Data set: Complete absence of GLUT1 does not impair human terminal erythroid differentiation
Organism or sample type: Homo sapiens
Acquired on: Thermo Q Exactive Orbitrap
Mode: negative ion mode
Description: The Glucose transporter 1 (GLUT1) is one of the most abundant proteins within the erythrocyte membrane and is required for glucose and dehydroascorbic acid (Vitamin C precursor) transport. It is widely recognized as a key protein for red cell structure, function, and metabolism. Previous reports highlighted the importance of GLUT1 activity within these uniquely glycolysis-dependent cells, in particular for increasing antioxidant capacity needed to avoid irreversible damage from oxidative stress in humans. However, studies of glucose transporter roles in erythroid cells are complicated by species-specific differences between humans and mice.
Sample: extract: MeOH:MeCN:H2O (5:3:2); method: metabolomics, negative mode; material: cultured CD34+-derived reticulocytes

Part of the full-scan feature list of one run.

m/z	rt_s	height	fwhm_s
277.1443	105	2.3e5	2
225.1491	105	1.3e5	2
185.1174	105	1.0e5	5
243.1598	105	8.0e4	2
327.1812	106	2.2e5	2
241.1442	106	1.3e5	3
248.0797	106	7.0e4	2
299.0442	107	3.4e5	6
199.1331	108	8.1e4	6
121.0280	108	3.3e5	3
285.0829	109	1.0e6	6
443.1413	109	8.7e4	5
286.0829	109	7.8e4	5
215.1102	109	6.6e4	2
239.0772	109	3.8e6	5
129.0907	109	3.6e5	3
275.0543	109	2.8e5	5
240.0768	109	2.7e5	6
540.3304	109	2.0e5	4
157.1222	109	1.7e5	22
299.0985	109	1.6e5	6
221.0663	109	1.4e5	5
197.0599	109	1.1e5	18
307.0650	109	9.8e4	6
368.9764	109	7.8e4	1
287.0798	109	7.2e4	6
242.1757	110	6.8e5	2
112.9841	110	4.5e5	10
89.0228	110	3.5e5	14
126.9998	110	2.0e5	9
83.0235	110	1.0e5	31
421.1867	110	1.0e5	2
281.1756	110	6.6e4	3
165.0397	110	1.5e6	3
149.0083	110	1.9e5	3
211.0456	110	1.5e5	3
166.0393	110	1.5e5	3
225.0614	110	8.1e4	3
223.0278	111	9.5e5	3
241.0385	111	2.5e5	3
224.0273	111	1.3e5	3
144.0442	112	3.5e5	3
265.1476	113	1.6e6	2
297.1527	113	9.9e5	2
339.1810	113	4.4e5	2
231.1749	113	3.0e5	2
249.1492	113	1.6e5	1
151.0388	113	1.3e5	2
237.0979	113	8.5e4	9
247.1699	113	2.3e5	3
291.1600	113	1.9e5	2
138.0183	113	1.3e5	3
375.1577	113	1.1e5	2
378.2412	113	8.1e4	9
221.1176	114	7.1e6	2
289.1055	114	4.2e5	2
327.1805	114	1.3e5	4
169.0858	114	1.3e5	2
279.0766	114	9.9e4	2
325.1654	114	9.2e4	4
303.1211	114	8.1e4	2
305.0794	114	8.0e4	2
125.0957	114	7.8e4	2
309.1706	115	6.7e6	2
209.1539	115	1.9e5	2
377.1577	115	1.3e5	2
177.0910	115	1.3e5	2
409.0957	115	1.3e5	2
313.1645	115	1.2e5	2
281.1755	115	1.1e5	2
372.1660	115	1.1e5	2
279.1633	115	9.6e4	2
215.1645	115	8.8e4	3
325.1839	116	2.3e6	2
269.1756	116	4.1e5	2
353.2000	116	2.5e5	2
213.1488	116	2.1e5	3
162.0548	116	1.4e5	2
199.1330	116	9.2e4	3
311.1860	116	8.4e4	4
243.1597	116	8.2e4	2
152.0340	116	7.6e4	2
393.1715	116	7.6e4	2
277.1442	116	6.7e4	2
265.1806	116	1.7e5	3
397.2260	116	1.3e5	2
307.1547	117	2.5e5	2
117.9272	117	2.0e5	13
407.2800	117	1.0e5	2
339.1994	117	1.9e6	2
378.1527	117	1.9e5	2
291.1599	117	1.5e5	1
633.3828	117	7.9e4	1
287.1287	117	6.8e4	1
307.1947	117	6.6e4	2
293.1755	117	3.7e7	1
236.1048	117	5.1e6	1
221.1539	117	3.1e6	1
587.3584	117	2.4e6	1
329.1521	117	9.0e5	1
220.1460	117	8.2e5	1
356.1712	117	6.6e5	2
361.1630	117	4.8e5	2
393.1009	117	3.3e5	1
609.3404	117	3.2e5	1
599.3198	117	2.4e5	2
337.2052	117	2.0e5	1
603.3534	117	1.8e5	2
351.1340	117	1.4e5	2
114.9326	117	1.1e5	11
377.1370	117	9.8e4	2
375.1786	117	9.4e4	2
524.2985	117	8.3e4	2
701.4473	117	7.3e4	1
625.3138	117	7.3e4	1
473.2820	118	1.2e6	1
277.1805	118	4.1e5	1
209.1538	118	3.5e5	1
767.4654	118	1.1e5	1
372.1659	118	7.9e4	2
309.1705	118	3.5e6	2
217.0863	118	2.2e6	2
317.1787	118	3.3e5	2
381.2315	118	9.8e4	2
353.1555	118	7.8e4	2
299.0434	118	6.9e4	2
297.0468	118	4.9e5	2
298.0457	118	9.0e4	2
255.0790	119	4.2e5	2
351.0723	119	2.2e5	2
263.1650	119	1.3e5	2
215.0506	119	6.8e4	2
89.0228	120	1.3e5	8
364.2492	120	1.2e5	2
143.1063	120	6.9e6	2
149.0078	120	1.1e5	1
473.4024	120	1.1e5	2
193.0860	120	9.7e4	2
211.0942	120	8.0e4	2
160.9343	120	6.8e4	6
239.0590	120	2.4e7	2
223.0275	120	1.6e7	2
240.0579	120	3.0e6	2
224.0269	120	2.1e6	2
265.1805	120	1.2e6	1
247.1698	120	5.2e5	2
91.0206	120	2.5e5	2
804.5757	120	1.5e5	10
313.0783	120	1.0e5	3
74.9893	120	1.0e5	2
285.0648	120	9.5e4	2
243.0529	120	8.9e4	2
249.1127	121	2.2e5	2
747.5656	121	1.7e5	10
249.1856	121	7.8e4	2
834.5289	121	2.7e5	7
808.5130	121	2.0e5	6
177.0909	121	1.3e5	2
689.4268	121	8.5e4	1
245.1210	121	7.9e4	1
717.5267	121	7.4e4	47
830.5914	121	6.7e4	7
395.2433	122	2.7e7	2
431.2199	122	3.7e6	1
458.2391	122	1.6e6	1
810.5286	122	1.5e6	8
495.1687	122	3.0e5	1
836.5438	122	2.2e5	8
838.5593	122	1.7e5	8
569.3477	122	1.1e5	1
463.2307	122	1.1e5	1
441.2491	122	7.8e4	1
135.0655	122	7.5e4	2
393.2281	122	4.6e5	2
197.1537	122	8.3e4	2
223.1332	122	1.3e6	2
465.3038	122	4.3e5	2
241.1440	122	2.5e5	2
239.1283	123	1.3e6	2
195.1380	123	6.3e5	2
263.1649	123	4.1e5	2
154.0622	123	7.1e4	2
351.2173	124	1.1e6	2
249.1492	124	7.0e5	2
453.2706	124	3.4e5	6
227.1646	124	1.0e5	2
387.1940	124	8.1e4	2
375.2932	124	1.6e6	4
371.0656	124	7.2e5	2
209.1539	124	3.0e5	2
519.3900	124	2.1e5	4
167.0189	124	1.2e5	2
352.2049	124	7.9e4	4
311.2228	124	7.6e4	3
241.1806	124	6.8e4	4
211.1331	124	3.9e5	2
309.1709	124	1.8e5	2
157.1221	125	4.2e6	1
255.1960	125	1.6e5	1
233.1902	125	2.2e5	2
217.1592	125	1.2e5	2
194.0812	125	9.8e4	2
711.4770	125	8.1e4	2
593.3248	125	7.6e4	2
698.4698	125	6.8e4	2
277.1803	125	3.1e8	2
377.1058	125	1.6e6	2
205.1587	125	3.7e5	2
393.1007	125	3.2e5	2
325.1845	125	1.8e5	2
216.8531	125	1.5e5	2
69.4204	125	1.2e5	2
194.9049	125	1.1e5	2
175.1120	125	9.8e4	2
751.5741	125	8.8e4	2
555.3683	125	6.8e4	1
313.1576	126	4.9e5	2
685.4532	126	4.5e5	2
117.9272	126	2.6e5	5
231.1747	126	2.4e5	2
365.1638	126	2.3e5	16
311.1676	126	1.7e5	2
265.1478	126	1.5e5	2
661.3633	126	1.5e5	2
607.4763	126	1.3e5	2
291.1597	126	1.3e5	2
577.3501	126	1.1e5	3
339.1990	126	9.2e4	2
752.5759	126	6.9e4	2
275.1651	126	7.3e5	2
312.1491	126	3.3e5	2
583.3848	126	1.3e5	2
232.1830	126	9.2e4	2
742.5390	126	8.9e4	13
919.7595	126	7.9e4	2
419.1510	126	1.4e5	4
225.1490	127	2.3e5	2
377.2331	127	9.9e4	1
190.0989	127	7.7e4	2
313.0782	127	2.1e7	2
91.0204	127	7.5e6	2
297.0468	127	5.7e6	2
314.0778	127	4.3e6	2
315.0748	127	2.9e6	2
298.0457	127	1.0e6	2
299.0435	127	8.0e5	2
74.9891	127	4.9e5	1
263.1650	127	4.4e5	2
316.0741	127	3.8e5	2
289.1808	127	2.2e5	2
317.0709	127	1.5e5	1
349.0549	127	1.4e5	2
149.0082	127	1.1e5	2
359.0837	127	1.0e5	2
137.8904	127	6.6e4	1
92.0200	128	3.8e5	2
92.9997	128	8.4e4	2
227.1647	128	1.0e5	3
391.2869	128	8.1e4	3
171.1379	129	2.6e6	2
329.1607	129	4.2e5	2
375.1662	129	3.2e5	2
501.4341	129	1.5e5	2
365.1374	129	1.4e5	2
389.1820	129	8.5e4	2
224.0269	130	1.3e5	4
225.0245	130	9.9e4	3
241.0385	130	7.0e4	3
271.2277	130	4.7e5	2
429.2128	130	3.2e5	2
295.2275	130	1.2e5	2
857.5181	130	2.4e5	2
883.5339	131	1.2e5	3
500.2779	131	8.8e4	2
269.2120	131	4.3e5	3
273.1346	132	2.9e5	2
319.1399	132	1.1e5	2
599.3585	132	3.4e5	2
352.2054	132	1.7e5	16
211.1696	132	1.2e5	2
255.1962	133	1.2e5	2
143.1064	133	1.1e5	8
564.3437	133	8.4e4	3
233.1541	133	1.1e6	2
291.1963	133	8.0e4	2
297.2432	134	1.1e5	3
185.1536	134	4.1e5	3
833.5183	134	8.5e4	3
165.0395	134	7.3e7	1
149.0082	134	1.3e7	1
166.0392	134	7.2e6	1
150.0078	134	1.2e6	1
738.5077	134	5.9e5	21
91.0203	134	3.4e5	1
423.0737	134	3.0e5	1
387.0969	134	2.5e5	1
433.1022	134	1.6e5	1
225.0614	134	1.1e5	1
169.0335	134	9.4e4	1
211.0454	134	7.2e4	1
539.3377	135	1.2e5	2
89.0228	136	1.3e5	9
335.1501	136	9.2e4	2
205.1589	137	2.9e6	2
441.1950	137	1.3e5	2
495.1822	137	1.0e5	2
522.2010	137	7.3e4	2
250.1444	138	2.0e5	2
395.2435	138	1.0e5	3
539.3376	139	1.6e5	2
299.2588	139	2.2e5	3
529.4653	139	2.0e5	2
199.1694	140	3.5e6	2
365.2325	140	9.3e4	2
885.5494	140	8.1e5	3
297.2432	140	3.3e5	3
411.1693	141	1.4e5	22
143.1063	141	1.1e5	4
425.1850	141	1.0e5	20
305.1971	141	1.8e6	15
351.2025	141	1.0e6	18
365.2181	141	6.1e5	17
407.2650	141	3.1e5	30
449.2941	141	2.2e5	25
341.1737	141	9.2e4	20
579.3570	141	8.9e4	38
617.4817	141	8.3e4	43
403.2882	141	6.6e4	17
143.1064	142	1.0e5	35
89.0228	142	1.4e5	9
225.1853	142	8.2e4	3
299.2014	142	6.8e4	2
635.4790	142	6.6e4	2
561.1585	143	1.0e5	2
239.0591	144	1.4e7	2
223.0276	144	1.1e7	2
165.0396	144	6.6e6	2
240.0580	144	1.9e6	2
224.0272	144	1.4e6	2
149.0082	144	1.1e6	2
166.0392	144	6.6e5	3
497.0924	144	3.4e5	2
507.1209	144	2.0e5	2
716.5233	144	1.6e5	45
454.2732	144	1.5e5	27
150.0078	144	1.0e5	2
74.9893	144	9.3e4	2
835.5334	144	8.7e4	4
91.0205	144	1.9e5	3
389.3090	145	6.9e6	41
519.3900	145	1.1e6	41
453.2706	145	5.3e5	32
467.2861	145	3.3e5	28
443.2418	145	3.1e5	34
701.5938	145	3.1e5	39
429.2128	145	3.1e5	2
764.5234	145	2.5e5	20
470.2606	145	1.4e5	28
689.5818	145	8.6e4	36
408.2677	145	7.8e4	28
861.5492	145	6.6e4	4
375.2933	145	5.7e6	45
112.9840	145	1.1e5	20
417.3403	145	7.5e4	56
403.3245	145	6.9e4	41
213.1852	146	3.4e5	4
539.3384	146	7.6e4	2
655.4212	147	3.1e6	2
691.3980	147	5.8e5	2
718.4171	147	2.6e5	2
701.4268	147	1.3e5	2
365.3421	147	1.1e5	5
653.4056	147	1.0e5	2
171.1015	148	1.6e5	3
347.2589	149	2.0e5	2
377.2900	149	1.3e5	45
559.3454	149	2.0e5	2
577.3562	149	1.4e5	2
613.3331	149	9.4e4	2
157.0858	150	7.4e4	2
371.2912	152	2.8e5	2
385.3070	152	1.6e5	2
227.2010	154	3.2e6	2
303.2327	154	4.2e5	2
557.4966	154	1.5e5	2
687.5781	156	5.2e5	35
520.3927	156	4.2e5	41
702.5967	156	1.7e5	36
836.5438	156	1.1e5	26
804.5759	156	1.0e5	30
747.5660	156	9.8e4	31
808.5132	156	9.8e4	27
641.5723	156	9.0e4	33
762.5078	156	8.5e4	12
699.4771	156	8.0e4	22
711.4778	156	6.8e4	3
253.2169	158	5.8e5	4
507.3473	158	5.0e5	2
543.3241	158	6.7e4	2
91.0204	158	1.1e5	2
